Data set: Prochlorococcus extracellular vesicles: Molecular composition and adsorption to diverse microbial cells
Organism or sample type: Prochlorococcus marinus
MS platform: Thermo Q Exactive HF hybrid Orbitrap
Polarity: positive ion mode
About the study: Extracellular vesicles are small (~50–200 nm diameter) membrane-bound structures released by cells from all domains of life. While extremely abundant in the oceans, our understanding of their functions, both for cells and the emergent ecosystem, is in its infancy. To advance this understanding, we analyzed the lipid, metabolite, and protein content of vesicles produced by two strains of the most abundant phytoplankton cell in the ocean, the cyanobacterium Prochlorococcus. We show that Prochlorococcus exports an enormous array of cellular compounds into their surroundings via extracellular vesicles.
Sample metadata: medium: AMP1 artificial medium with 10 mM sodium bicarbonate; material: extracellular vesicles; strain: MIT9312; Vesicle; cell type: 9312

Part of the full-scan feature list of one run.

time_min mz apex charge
6.26 182.173 4.6e4 -
6.29 425.287 4.1e4 -
6.31 181.170 3.3e5 -
6.31 251.173 9.9e4 -
6.31 274.910 8.9e4 -
6.31 250.892 8.8e4 -
6.31 212.033 7.2e4 -
6.31 352.321 6.4e4 -
6.31 273.167 6.1e4 -
6.31 208.170 5.8e4 -
6.31 326.900 5.3e4 -
6.31 340.882 4.3e4 -
6.31 390.277 4.1e4 -
6.33 80.948 8.4e4 -
6.33 306.030 7.5e4 -
6.33 150.067 7.2e4 -
6.33 202.975 4.1e4 -
6.33 305.157 4.0e4 -
6.34 88.051 3.6e5 -
6.34 184.920 6.6e4 -
6.37 212.164 9.7e4 -
6.42 421.173 5.4e4 -
6.44 168.946 1.3e5 -
6.44 266.173 4.7e4 -
6.44 293.018 4.0e4 -
6.46 129.070 4.6e4 -
6.54 194.128 4.3e4 -
6.55 267.226 6.6e4 -
6.55 124.041 5.5e4 -
6.55 137.107 3.9e4 -
6.57 238.119 5.0e4 -
6.57 166.086 4.5e4 -
6.58 172.133 5.1e4 -
6.58 198.149 5.0e4 -
6.58 172.097 4.1e4 -
6.60 120.081 4.3e4 -
6.61 335.158 6.6e4 -
6.61 106.066 4.1e4 -
6.63 167.118 5.0e4 -
6.63 195.149 4.7e4 -
6.65 124.041 5.8e4 -
6.69 100.113 5.6e5 1
6.73 407.375 5.1e4 -
6.73 239.223 4.3e4 -
6.74 445.165 1.0e5 -
6.74 215.175 6.9e4 -
6.74 175.108 5.5e4 -
6.74 371.363 5.0e4 -
6.74 91.051 4.7e4 -
6.76 210.160 9.5e4 -
6.76 211.144 8.6e4 -
6.76 200.184 8.2e4 -
6.76 390.348 5.3e4 -
6.76 223.217 3.9e4 -
6.78 94.930 4.0e4 -
6.79 196.145 5.5e4 -
6.81 199.181 5.7e5 -
6.81 182.129 4.9e4 -
6.81 172.206 4.2e4 -
6.82 188.128 5.9e4 -
6.82 207.186 5.3e4 -
6.82 277.095 5.0e4 -
6.82 238.191 4.9e4 -
6.82 388.254 4.6e4 -
6.82 264.145 4.3e4 -
6.82 146.081 4.2e4 -
6.84 197.103 4.0e4 -
6.89 218.139 1.8e5 -
6.89 181.134 4.0e4 -
6.95 125.108 3.0e5 -
6.95 142.119 1.9e5 -
6.95 222.020 4.6e4 -
6.97 184.064 5.7e5 1
6.97 206.046 1.2e5 -
6.99 197.129 5.0e4 -
6.99 334.023 4.3e4 -
6.99 147.080 4.1e4 -
7.00 259.255 5.3e4 -
7.00 240.171 5.3e4 -
7.02 300.192 7.1e4 -
7.02 232.119 4.3e4 -
7.03 104.107 8.0e4 -
7.03 444.271 6.5e4 -
7.03 163.076 6.0e4 -
7.03 154.061 4.5e4 -
7.05 261.121 1.8e5 -
7.05 270.279 1.1e5 -
7.07 335.986 5.1e4 -
7.07 313.044 4.2e4 -
7.13 588.457 6.1e4 -
7.13 183.113 4.8e4 -
7.16 126.896 1.1e5 -
7.16 337.983 8.4e4 -
7.16 129.139 7.5e4 -
7.16 167.922 6.7e4 -
7.19 120.066 4.7e4 -
7.21 172.206 3.9e4 -
7.23 124.898 1.0e5 -
7.23 165.924 6.8e4 -
7.23 304.285 4.2e4 -
7.29 171.088 4.6e4 -
7.29 113.046 3.9e4 -
7.32 227.980 9.8e4 -
7.38 127.073 2.2e5 -
7.38 177.077 5.3e4 -
7.38 111.075 4.5e4 -
7.40 103.087 4.6e5 -
7.40 190.107 4.2e5 -
7.40 119.082 3.6e5 -
7.40 106.087 2.8e5 -
7.40 202.109 1.1e5 -
7.40 220.925 8.6e4 -
7.40 191.093 6.9e4 -
7.40 211.119 5.9e4 -
7.40 399.251 4.4e4 -
7.40 407.374 4.1e4 -
7.40 197.103 4.0e4 -
7.40 181.097 3.9e4 -
7.42 158.093 6.3e4 -
7.42 107.050 4.6e4 -
7.42 120.081 4.5e4 -
7.42 173.129 4.5e4 -
7.43 108.056 6.2e4 -
7.43 131.082 5.0e4 -
7.43 156.102 4.3e4 -
7.43 137.107 3.9e4 -
7.45 137.082 2.4e5 -
7.45 148.087 1.1e5 -
7.45 423.183 1.1e5 -
7.45 165.114 9.9e4 -
7.45 225.982 9.6e4 -
7.45 131.126 7.7e4 -
7.45 105.066 5.2e4 -
7.45 123.075 4.7e4 -
7.45 165.139 4.4e4 -
7.45 133.076 4.4e4 -
7.45 107.072 4.0e4 -
7.46 150.112 1.3e5 -
7.46 164.093 1.2e5 -
7.46 188.093 1.2e5 -
7.46 177.114 8.0e4 -
7.46 155.093 7.7e4 -
7.46 208.181 6.5e4 -
7.46 98.080 6.3e4 -
7.46 144.113 6.0e4 -
7.46 161.082 5.8e4 -
7.46 162.103 5.2e4 -
7.46 264.159 4.8e4 -
7.46 187.098 4.5e4 -
7.48 449.147 2.9e5 -
7.48 140.682 7.9e4 -
7.48 128.071 6.5e4 -
7.48 182.190 4.2e4 -
7.48 146.081 3.9e4 -
7.50 185.092 4.5e4 -
7.51 115.051 4.3e4 -
7.53 136.051 1.7e5 -
7.53 235.081 1.3e5 -
7.53 146.093 6.2e4 -
7.53 381.110 4.5e4 -
7.53 194.128 4.2e4 -
7.53 680.480 4.0e4 -
7.54 151.098 2.4e5 -
7.54 175.098 1.3e5 -
7.54 309.041 1.2e5 -
7.54 129.077 1.1e5 -
7.54 181.109 9.1e4 -
7.54 155.081 8.5e4 -
7.54 208.133 8.2e4 -
7.54 178.109 8.2e4 -
7.54 170.093 7.3e4 -
7.54 164.082 7.0e4 -
7.54 127.098 6.1e4 -
7.54 169.109 5.8e4 -
7.54 178.098 5.2e4 -
7.54 180.113 5.0e4 -
7.54 532.203 4.8e4 -
7.54 142.061 4.4e4 -
7.54 120.102 4.0e4 -
7.54 128.119 4.0e4 -
7.56 99.075 1.2e5 -
7.56 155.129 9.0e4 -
7.56 223.192 9.0e4 -
7.56 261.160 4.5e4 -
7.57 172.110 4.6e4 -
7.57 107.061 4.3e4 -
7.57 121.076 4.1e4 -
7.59 94.547 4.1e4 -
7.59 252.144 3.9e4 -
7.61 130.159 2.5e5 -
7.61 86.061 1.7e5 -
7.61 150.128 1.0e5 -
7.61 225.030 4.2e4 -
7.62 139.098 1.6e5 -
7.62 134.071 1.1e5 -
7.62 211.181 9.4e4 -
7.62 97.992 6.3e4 -
7.62 194.104 5.3e4 -
7.62 236.128 5.2e4 -
7.62 205.109 4.9e4 -
